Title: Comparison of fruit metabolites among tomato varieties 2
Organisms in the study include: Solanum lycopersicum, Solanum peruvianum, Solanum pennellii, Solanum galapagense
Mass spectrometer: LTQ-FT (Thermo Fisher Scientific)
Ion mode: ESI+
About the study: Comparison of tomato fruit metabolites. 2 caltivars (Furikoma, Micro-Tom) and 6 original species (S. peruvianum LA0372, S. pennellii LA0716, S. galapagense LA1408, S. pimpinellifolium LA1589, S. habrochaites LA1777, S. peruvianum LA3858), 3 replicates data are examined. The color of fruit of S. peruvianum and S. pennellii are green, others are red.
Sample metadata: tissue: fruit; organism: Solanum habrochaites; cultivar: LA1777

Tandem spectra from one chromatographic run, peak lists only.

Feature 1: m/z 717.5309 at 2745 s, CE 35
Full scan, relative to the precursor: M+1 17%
576.421 = 999
575.550 = 234

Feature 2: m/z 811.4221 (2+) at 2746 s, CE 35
737.084 = 999
680.485 = 423
736.427 = 175
1165.536 = 155
788.462 = 152
722.818 = 130
666.192 = 102
679.851 = 76
793.559 = 66
1164.499 = 65
1222.555 = 57
1166.516 = 57
1066.441 = 56
1065.430 = 46

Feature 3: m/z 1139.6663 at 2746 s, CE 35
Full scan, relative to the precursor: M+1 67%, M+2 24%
1081.555 = 999
1121.554 = 390
1010.506 = 39
1053.569 = 35
1082.644 = 33

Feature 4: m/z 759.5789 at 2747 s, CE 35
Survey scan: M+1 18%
496.463 = 999
503.397 = 748
502.355 = 678
576.677 = 465
329.327 = 351
497.352 = 254
583.536 = 247
478.530 = 232
399.374 = 218
443.405 = 163
741.119 = 132
630.882 = 92
590.116 = 78
453.065 = 77

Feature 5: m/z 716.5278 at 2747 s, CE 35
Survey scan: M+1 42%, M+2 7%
575.418 = 999

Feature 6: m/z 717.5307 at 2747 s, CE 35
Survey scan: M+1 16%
576.424 = 999
575.585 = 177

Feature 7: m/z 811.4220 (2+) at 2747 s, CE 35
737.034 = 999
680.203 = 416
788.559 = 207
736.426 = 196
1165.477 = 168
680.916 = 166
666.222 = 135
793.937 = 122
723.034 = 111
1066.439 = 79
1222.506 = 66
1164.493 = 62
1166.573 = 59
728.095 = 53

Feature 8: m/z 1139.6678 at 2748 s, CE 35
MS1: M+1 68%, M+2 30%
1081.553 = 999
1121.558 = 434
1010.594 = 49
1082.573 = 31
1053.496 = 30

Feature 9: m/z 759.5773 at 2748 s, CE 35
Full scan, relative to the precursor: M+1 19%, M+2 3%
497.296 = 999
503.369 = 892
502.313 = 855
630.974 = 618
523.764 = 547
587.386 = 527
478.737 = 509
576.019 = 497
520.939 = 386
574.440 = 317
467.414 = 193
741.594 = 125
723.240 = 122
444.119 = 72

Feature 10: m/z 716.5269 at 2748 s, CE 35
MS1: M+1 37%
575.400 = 999

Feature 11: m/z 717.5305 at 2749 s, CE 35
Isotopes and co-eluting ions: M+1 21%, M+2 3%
576.506 = 999
575.563 = 146

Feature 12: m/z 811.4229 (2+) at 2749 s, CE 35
736.923 = 999
680.656 = 394
788.473 = 234
679.975 = 165
1165.499 = 164
722.981 = 157
666.324 = 140
794.153 = 90
1222.506 = 68
1164.482 = 63
1066.462 = 57
737.937 = 53
728.151 = 52
802.204 = 42

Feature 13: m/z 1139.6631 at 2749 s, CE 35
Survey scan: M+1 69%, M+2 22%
1081.546 = 999
1121.546 = 390
1010.563 = 46
1082.659 = 44
1111.528 = 36

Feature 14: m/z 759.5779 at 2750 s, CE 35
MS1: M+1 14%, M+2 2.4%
502.375 = 999
496.398 = 976
479.478 = 731
503.513 = 654
575.623 = 468
513.186 = 372
718.141 = 274
477.974 = 233
520.271 = 212
617.373 = 208
574.390 = 193
733.711 = 188
442.263 = 184
497.681 = 145

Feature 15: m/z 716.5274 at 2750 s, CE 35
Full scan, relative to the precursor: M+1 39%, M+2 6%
575.516 = 999

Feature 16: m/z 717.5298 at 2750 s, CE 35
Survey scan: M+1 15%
576.423 = 999
575.556 = 214

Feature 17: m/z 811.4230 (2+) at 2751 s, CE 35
736.772 = 999
680.386 = 684
737.472 = 335
1165.552 = 209
666.566 = 198
788.355 = 196
722.815 = 160
793.710 = 104
789.076 = 93
1222.448 = 90
1066.384 = 87
728.211 = 79
1164.559 = 77
1166.590 = 70

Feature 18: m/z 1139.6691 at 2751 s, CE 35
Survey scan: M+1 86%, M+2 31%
1081.560 = 999
1121.573 = 401
1082.506 = 57
1010.524 = 37
1111.624 = 32

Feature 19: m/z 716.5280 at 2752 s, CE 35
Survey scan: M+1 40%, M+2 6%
575.445 = 999

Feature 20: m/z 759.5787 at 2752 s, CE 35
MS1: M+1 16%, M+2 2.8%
503.498 = 999
502.363 = 850
496.516 = 757
553.635 = 724
478.326 = 552
618.417 = 397
497.388 = 371
575.537 = 279
533.673 = 185
641.618 = 167
742.341 = 134
511.339 = 114
262.258 = 109
716.413 = 109

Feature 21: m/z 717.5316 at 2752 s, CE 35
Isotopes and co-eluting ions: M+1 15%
576.438 = 999
575.591 = 152

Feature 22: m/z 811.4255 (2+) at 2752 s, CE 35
736.927 = 999
680.234 = 394
1165.450 = 149
788.263 = 127
681.015 = 117
666.193 = 109
722.744 = 101
793.642 = 80
1222.468 = 68
788.871 = 60
728.070 = 59
1066.427 = 56
1164.480 = 56
1166.496 = 55

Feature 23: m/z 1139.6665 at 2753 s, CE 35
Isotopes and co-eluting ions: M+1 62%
1081.538 = 999
1121.525 = 374
1010.540 = 38
1082.503 = 36
1053.566 = 33

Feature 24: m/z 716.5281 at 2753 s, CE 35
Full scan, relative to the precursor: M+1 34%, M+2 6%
575.394 = 999

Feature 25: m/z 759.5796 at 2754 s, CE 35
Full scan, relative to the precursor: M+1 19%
496.278 = 999
478.235 = 718
502.221 = 641
497.428 = 568
607.549 = 295
503.411 = 278
479.390 = 272
571.659 = 183
575.631 = 147
631.544 = 129
521.309 = 121
723.613 = 106
574.168 = 87
731.249 = 73

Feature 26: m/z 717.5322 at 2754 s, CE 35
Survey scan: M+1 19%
576.446 = 999
575.576 = 147

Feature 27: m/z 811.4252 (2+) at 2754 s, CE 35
736.732 = 999
737.448 = 496
680.246 = 490
1165.540 = 228
680.995 = 186
666.229 = 172
788.358 = 162
723.049 = 152
793.805 = 90
789.032 = 85
1164.465 = 78
1066.388 = 72
802.152 = 69
728.452 = 60

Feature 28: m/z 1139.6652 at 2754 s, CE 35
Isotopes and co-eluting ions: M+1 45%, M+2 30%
1081.549 = 999
1121.547 = 397
1010.491 = 40
1082.524 = 39
1111.460 = 30

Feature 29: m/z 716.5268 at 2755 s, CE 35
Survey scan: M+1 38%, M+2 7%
575.450 = 999

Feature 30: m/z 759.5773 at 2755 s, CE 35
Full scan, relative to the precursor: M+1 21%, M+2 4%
496.116 = 999
502.316 = 724
497.050 = 554
478.530 = 481
479.430 = 429
560.430 = 353
587.840 = 339
576.443 = 268
575.666 = 233
702.355 = 216
280.988 = 187
743.960 = 143
574.666 = 119
313.238 = 115
